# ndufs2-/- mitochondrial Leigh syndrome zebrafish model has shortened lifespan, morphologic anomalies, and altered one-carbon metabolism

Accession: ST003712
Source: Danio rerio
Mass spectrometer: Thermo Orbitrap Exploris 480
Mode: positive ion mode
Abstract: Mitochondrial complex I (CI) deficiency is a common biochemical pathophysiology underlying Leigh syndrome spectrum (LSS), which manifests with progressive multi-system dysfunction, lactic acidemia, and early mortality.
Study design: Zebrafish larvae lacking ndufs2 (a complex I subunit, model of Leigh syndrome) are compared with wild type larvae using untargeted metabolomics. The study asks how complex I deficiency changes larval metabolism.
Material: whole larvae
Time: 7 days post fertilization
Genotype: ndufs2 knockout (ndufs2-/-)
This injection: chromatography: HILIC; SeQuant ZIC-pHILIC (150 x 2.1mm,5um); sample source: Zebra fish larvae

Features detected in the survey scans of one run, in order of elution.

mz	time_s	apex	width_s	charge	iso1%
118.123	367	5.7e5	13	-	-
158.129	367	3.6e5	13	-	-
247.167	367	3.3e5	98	-	-
111.092	367	2.1e5	27	-	-
265.178	367	1.8e5	31	-	-
102.055	367	1.7e5	13	-	-
232.049	367	1.2e5	10	-	-
151.058	367	9.6e4	13	-	-
236.150	369	9.5e5	13	1	12
204.138	369	2.6e5	10	-	-
216.081	369	2.1e5	14	-	-
226.117	369	1.9e5	13	-	-
175.108	369	8.8e4	13	-	-
260.076	370	1.3e6	6	-	-
146.165	370	6.4e5	11	-	-
204.132	370	4.5e5	6	-	-
228.098	370	2.4e5	16	-	-
184.065	370	2.0e5	49	-	-
177.132	370	1.6e5	10	-	-
195.012	370	1.2e5	19	-	-
242.091	370	1.1e5	13	-	-
144.928	370	9.7e4	7	-	-
224.126	370	8.3e4	14	-	-
166.073	372	6.0e5	14	-	-
180.077	372	2.9e5	10	-	-
282.058	372	1.8e5	9	-	-
227.139	372	1.4e5	23	-	-
298.032	372	1.2e5	6	-	-
184.046	372	8.2e4	31	-	-
199.085	373	1.7e6	4	-	-
110.071	373	1.5e6	4	-	-
104.992	373	3.4e5	17	-	-
292.176	373	3.1e5	16	-	-
228.135	373	1.1e5	11	-	-
143.082	373	1.1e5	9	-	-
134.081	375	8.7e5	61	-	-
371.119	375	3.5e5	10	-	-
261.079	375	1.6e5	10	-	-
130.086	376	1.3e6	12	-	-
198.082	376	1.2e6	6	-	-
276.050	376	9.7e5	13	-	-
493.062	376	7.5e5	14	-	-
198.078	376	6.5e5	6	-	-
279.094	376	4.8e5	73	-	-
690.131	376	3.1e5	13	-	-
187.127	376	2.2e5	307	-	-
517.335	376	1.5e5	14	-	-
275.998	376	1.4e5	23	-	-
693.642	376	1.4e5	19	-	-
318.034	376	1.4e5	12	-	-
559.647	376	1.3e5	9	-	-
206.078	376	1.1e5	33	-	-
200.184	376	1.1e5	13	-	-
457.156	376	9.9e4	9	-	-
235.104	376	9.8e4	9	-	-
280.078	377	1.1e6	13	1	17
877.244	377	1.1e6	14	1	47
262.091	377	1.0e6	10	-	-
278.065	377	9.5e5	11	1	13
274.000	377	8.4e5	24	-	-
455.093	377	8.2e5	13	-	-
433.115	377	6.5e5	11	-	-
224.129	377	6.1e5	11	-	-
712.124	377	4.4e5	21	-	-
455.097	377	4.1e5	20	-	-
302.060	377	3.9e5	17	-	-
221.067	377	3.9e5	19	-	-
174.059	377	3.5e5	9	-	-
243.055	377	3.3e5	24	-	-
296.056	377	3.2e5	13	-	-
899.238	377	3.0e5	20	-	-
685.153	377	2.6e5	17	-	-
237.041	377	2.5e5	21	-	-
95.060	377	2.1e5	14	-	-
855.249	377	1.9e5	14	-	-
674.658	377	1.9e5	7	-	-
206.104	377	1.6e5	7	-	-
479.138	377	1.5e5	13	-	-
96.045	377	9.2e4	10	-	-
477.088	379	1.7e6	23	-	-
233.132	379	1.7e6	10	1	10
240.110	379	1.5e6	13	1	14
658.181	379	1.4e6	14	1	42
893.218	379	1.3e6	14	1	42
674.155	379	1.2e6	14	-	-
441.117	379	3.3e5	14	-	-
288.229	379	3.1e5	13	-	-
798.542	379	2.9e5	26	-	-
697.153	379	2.8e5	20	-	-
226.119	379	2.8e5	10	-	-
910.195	379	2.8e5	13	1	67
676.153	379	2.5e5	20	-	-
433.124	379	2.4e5	11	-	-
931.186	379	2.0e5	21	-	-
630.195	379	1.8e5	13	-	-
453.140	379	1.8e5	13	-	-
682.144	379	1.7e5	11	-	-
904.216	379	1.7e5	9	-	-
219.098	379	1.6e5	19	-	-
871.226	379	1.6e5	13	-	-
208.170	379	1.6e5	43	-	-
247.148	379	1.5e5	7	-	-
548.651	379	1.4e5	11	-	-
469.114	379	1.3e5	17	-	-
802.671	379	1.1e5	19	-	-
564.626	379	9.2e4	9	-	-
234.134	379	9.0e4	13	-	-
439.132	380	1.4e6	23	1	22
155.082	380	1.2e6	13	1	10
146.165	380	8.7e5	14	1	10
167.049	380	7.0e5	39	-	-
567.635	380	3.5e5	13	-	-
213.124	380	2.7e5	23	-	-
783.687	380	2.0e5	11	-	-
268.133	380	1.9e5	30	-	-
666.169	380	1.9e5	14	2	128
447.108	380	1.6e5	13	-	-
916.215	380	1.5e5	17	-	-
210.113	380	1.3e5	13	-	-
165.114	380	1.3e5	41	-	-
353.114	380	1.3e5	7	-	-
409.176	380	9.4e4	9	-	-
212.092	382	1.0e6	11	1	12
455.106	382	6.8e5	21	-	-
120.066	382	3.8e5	23	-	-
124.024	382	3.2e5	39	-	-
166.054	382	2.9e5	27	-	-
195.066	382	2.7e5	13	-	-
195.123	382	2.6e5	7	-	-
136.043	382	2.3e5	17	-	-
149.024	382	1.7e5	41	-	-
236.039	382	1.6e5	9	-	-
200.077	382	1.6e5	11	-	-
158.118	382	1.5e5	26	-	-
201.124	382	1.2e5	48	-	-
495.060	382	1.1e5	13	-	-
239.106	383	4.9e5	11	-	-
909.193	383	4.7e5	14	-	-
185.059	383	4.4e5	26	-	-
257.136	383	4.4e5	19	-	-
675.158	383	4.3e5	14	-	-
337.136	383	4.0e5	10	-	-
170.165	383	3.9e5	36	-	-
162.050	383	3.4e5	11	-	-
471.071	383	2.9e5	19	-	-
794.684	383	2.6e5	16	-	-
419.135	383	2.6e5	17	-	-
351.098	383	2.4e5	10	-	-
575.622	383	2.2e5	20	-	-
184.065	383	2.2e5	14	-	-
818.640	383	1.9e5	13	1	74
260.024	383	1.9e5	24	-	-
775.700	383	1.8e5	11	-	-
704.137	383	1.8e5	21	-	-
214.039	383	1.7e5	9	-	-
586.619	383	1.6e5	19	-	-
180.074	383	1.5e5	19	-	-
667.170	383	1.5e5	11	-	-
879.246	383	1.5e5	9	-	-
192.123	383	1.4e5	10	-	-
479.086	383	1.3e5	21	-	-
810.601	383	1.2e5	7	-	-
509.036	383	1.0e5	19	-	-
284.099	385	1.2e6	14	-	-
696.150	385	9.5e5	23	-	-
198.099	385	6.3e5	20	-	-
198.078	385	5.2e5	13	-	-
335.121	385	5.2e5	11	1	20
198.076	385	5.1e5	16	-	-
478.091	385	4.0e5	21	-	-
681.179	385	3.2e5	21	-	-
198.061	385	3.0e5	10	-	-
239.088	385	2.9e5	14	-	-
226.776	385	2.7e5	19	-	-
440.122	385	2.6e5	16	-	-
317.146	385	2.6e5	7	-	-
158.081	385	2.5e5	29	-	-
277.187	385	2.4e5	10	-	-
160.061	385	2.4e5	13	-	-
780.554	385	2.2e5	11	-	-
357.103	385	2.1e5	7	-	-
198.067	385	2.1e5	11	-	-
160.035	385	2.0e5	9	-	-
220.118	385	2.0e5	13	-	-
457.091	385	2.0e5	13	-	-
330.087	385	1.7e5	17	-	-
1113.284	385	1.7e5	11	-	-
342.203	385	1.6e5	14	-	-
733.558	385	1.6e5	11	-	-
296.146	385	1.4e5	10	-	-
1112.280	385	1.3e5	13	-	-
471.080	385	1.3e5	21	-	-
238.042	386	1.6e6	20	1	10
306.081	386	6.9e5	13	-	-
322.055	386	6.4e5	11	-	-
160.097	386	4.1e5	13	-	-
235.129	386	3.6e5	10	-	-
154.098	386	3.0e5	21	-	-
677.667	386	2.4e5	16	-	-
82.052	386	1.8e5	14	-	-
93.045	386	1.8e5	13	-	-
693.141	386	1.8e5	21	-	-
669.180	386	1.7e5	17	-	-
158.165	386	1.7e5	7	-	-
134.071	386	1.7e5	20	-	-
503.162	386	1.4e5	10	-	-
82.052	386	1.4e5	20	-	-
799.545	386	1.2e5	23	-	-
171.096	387	4.9e5	11	-	-
83.060	387	3.1e5	16	-	-
220.073	387	2.9e5	17	-	-
685.655	387	2.7e5	19	-	-
178.061	387	2.3e5	24	-	-
195.123	387	2.2e5	8	-	-
291.131	387	1.7e5	9	-	-
157.074	387	1.7e5	17	-	-
257.144	389	7.0e5	19	-	-
194.118	389	6.9e5	36	-	-
462.117	389	3.7e5	23	-	-
915.213	389	2.7e5	21	-	-
456.109	389	2.5e5	11	-	-
159.113	389	2.5e5	21	-	-
270.149	389	1.7e5	30	-	-
578.632	389	1.6e5	21	-	-
144.102	389	1.5e5	14	-	-
150.113	389	1.5e5	48	-	-
177.143	389	1.1e5	16	-	-
171.077	389	1.1e5	14	-	-
198.093	390	1.0e6	14	-	-
316.151	390	5.6e5	7	-	-
198.072	390	4.5e5	20	-	-
250.051	390	4.2e5	29	-	-
198.106	390	3.7e5	13	-	-
150.066	390	3.4e5	24	-	-
259.029	390	3.2e5	11	-	-
95.060	390	1.8e5	10	-	-
440.123	390	1.8e5	10	-	-
787.605	390	1.2e5	14	-	-
728.098	390	1.1e5	17	-	-
87.044	392	1.8e6	6	-	-
199.094	392	8.4e5	16	-	-
680.176	392	8.2e5	23	-	-
178.123	392	2.1e5	6	-	-
288.204	392	1.4e5	13	-	-
192.075	392	1.4e5	10	-	-
409.176	392	1.3e5	10	-	-
120.081	392	1.2e5	19	-	-
713.127	392	1.1e5	20	-	-
141.066	393	3.1e5	20	-	-
124.087	393	1.8e5	41	-	-
330.203	393	1.8e5	7	-	-
239.149	393	1.3e5	74	-	-
818.639	393	1.2e5	10	-	-
274.275	393	1.1e5	9	-	-
242.152	393	1.1e5	9	-	-
808.586	393	1.0e5	7	-	-
217.155	395	3.8e5	7	-	-
100.076	395	2.7e5	10	-	-
203.143	395	2.2e5	9	-	-
195.123	395	1.7e5	20	-	-
295.123	396	1.3e6	9	1	14
143.082	396	7.0e5	11	-	-
185.129	396	2.8e5	9	-	-
201.160	396	1.9e5	7	-	-
359.230	396	1.8e5	9	-	-
101.060	396	1.6e5	6	-	-
186.113	396	1.5e5	11	-	-
204.136	396	1.5e5	10	-	-
182.067	396	1.4e5	7	-	-
147.048	396	1.3e5	7	-	-
388.136	396	8.8e4	7	-	-
315.984	396	8.6e4	7	-	-
158.154	397	4.7e5	10	-	-
288.156	397	4.0e5	19	1	14
184.145	397	3.6e5	7	-	-
115.123	397	3.0e5	7	-	-
302.060	397	2.8e5	10	-	-
152.107	397	2.7e5	6	-	-
265.178	397	2.3e5	10	-	-
203.136	397	2.1e5	7	-	-
179.118	397	1.8e5	7	-	-
164.074	397	1.8e5	11	-	-
207.125	397	1.6e5	16	-	-
172.133	397	1.6e5	30	-	-
158.118	397	1.5e5	14	-	-
157.134	397	1.5e5	9	-	-
186.149	397	1.4e5	16	-	-
184.181	397	1.3e5	26	-	-
98.097	397	1.3e5	7	-	-
187.108	397	1.0e5	16	-	-
260.197	399	2.3e5	17	-	-
166.108	399	2.1e5	57	-	-
318.034	399	1.1e5	11	-	-
174.113	399	8.9e4	17	-	-
98.975	399	8.3e4	20	-	-
86.097	400	1.6e6	44	-	-
146.081	400	8.5e5	13	-	-
144.928	400	1.5e5	10	-	-
225.088	400	9.5e4	13	-	-
94.045	400	8.2e4	27	-	-
146.165	402	7.7e5	30	-	-
184.063	402	5.0e5	24	-	-
211.069	402	2.7e5	10	-	-
230.187	402	2.6e5	14	-	-
111.092	402	1.9e5	16	-	-
130.050	402	1.7e5	34	-	-
148.134	402	1.6e5	9	-	-
180.979	402	1.2e5	19	-	-
129.102	402	1.2e5	11	-	-
206.028	402	1.1e5	16	-	-
160.902	402	1.1e5	11	-	-
262.177	402	9.5e4	17	-	-
158.022	402	8.8e4	10	-	-
227.043	402	8.5e4	11	-	-
166.052	403	5.8e5	24	-	-
189.087	403	5.0e5	11	-	-
158.013	403	4.2e5	23	-	-
104.992	403	3.9e5	24	-	-
184.065	403	2.4e5	24	-	-
203.016	403	2.1e5	11	-	-
164.093	403	1.9e5	6	-	-
247.005	403	1.6e5	17	-	-
102.092	403	1.4e5	23	-	-
206.078	403	1.3e5	23	-	-
184.046	403	1.2e5	19	-	-
262.978	403	1.2e5	13	-	-
144.033	403	1.1e5	21	-	-
184.057	403	1.0e5	19	-	-
263.024	403	1.0e5	9	-	-
222.005	403	1.0e5	21	-	-
140.002	404	1.1e6	23	-	-
441.235	404	2.2e5	14	-	-
218.990	404	1.3e5	9	-	-
200.023	404	1.1e5	17	-	-
282.069	404	1.1e5	9	-	-
199.039	406	5.0e5	26	-	-
184.095	406	4.1e5	9	-	-
200.069	406	3.0e5	9	-	-
160.046	406	2.4e5	27	-	-
384.077	406	2.3e5	9	-	-
211.106	406	1.7e5	10	-	-
103.039	406	1.2e5	10	-	-
199.002	406	1.1e5	23	-	-
178.134	407	1.4e6	14	1	10
189.124	407	7.8e5	11	-	-
142.035	407	6.1e5	27	1	15
185.059	407	5.5e5	23	-	-
124.025	407	4.2e5	23	1	16
428.124	407	4.0e5	9	1	16
166.055	407	3.7e5	20	-	-
283.127	407	2.6e5	10	-	-
90.091	407	1.8e5	23	-	-
161.131	407	1.3e5	10	-	-
610.163	407	1.2e5	7	-	-
258.109	407	1.2e5	11	-	-
305.109	407	1.1e5	7	-	-
227.080	407	1.1e5	11	-	-
135.048	407	1.0e5	10	-	-
299.101	407	9.8e4	6	-	-
201.087	407	9.5e4	11	-	-
466.080	407	9.0e4	9	-	-
302.028	407	8.8e4	9	-	-
384.031	407	8.7e4	10	-	-
368.057	407	8.5e4	11	-	-
302.032	407	8.1e4	13	-	-
136.076	409	1.6e6	11	1	10
123.044	409	6.7e5	11	-	-
201.072	409	6.3e5	24	1	17
119.049	409	3.1e5	11	-	-
450.106	409	1.7e5	9	-	-
566.199	409	1.6e5	6	-	-
426.152	409	9.7e4	7	-	-
244.118	409	9.1e4	9	-	-
95.049	409	8.0e4	10	-	-
139.050	410	1.6e6	11	1	8
147.044	410	8.0e5	11	1	10
226.046	410	7.1e5	11	1	11
206.103	410	4.8e5	4	1	12
286.054	410	2.5e5	11	-	-
295.129	410	2.5e5	10	-	-
264.072	410	2.3e5	10	-	-
305.099	410	1.9e5	11	-	-
407.107	410	1.5e5	10	-	-
401.103	410	1.4e5	7	-	-
91.054	410	1.2e5	16	-	-
280.050	410	1.0e5	10	-	-
226.997	410	9.4e4	7	-	-
429.102	410	8.4e4	7	-	-
164.093	412	6.4e5	17	-	-
242.020	412	3.1e5	11	-	-
208.170	412	1.7e5	47	-	-
184.072	412	1.6e5	9	-	-
182.078	412	1.5e5	10	-	-
324.025	412	9.8e4	9	-	-
190.119	413	2.7e5	13	-	-
182.084	413	2.2e5	13	-	-
300.156	413	1.3e5	11	-	-
376.100	413	1.0e5	9	-	-
419.132	413	9.9e4	10	-	-
106.050	413	8.7e4	34	-	-
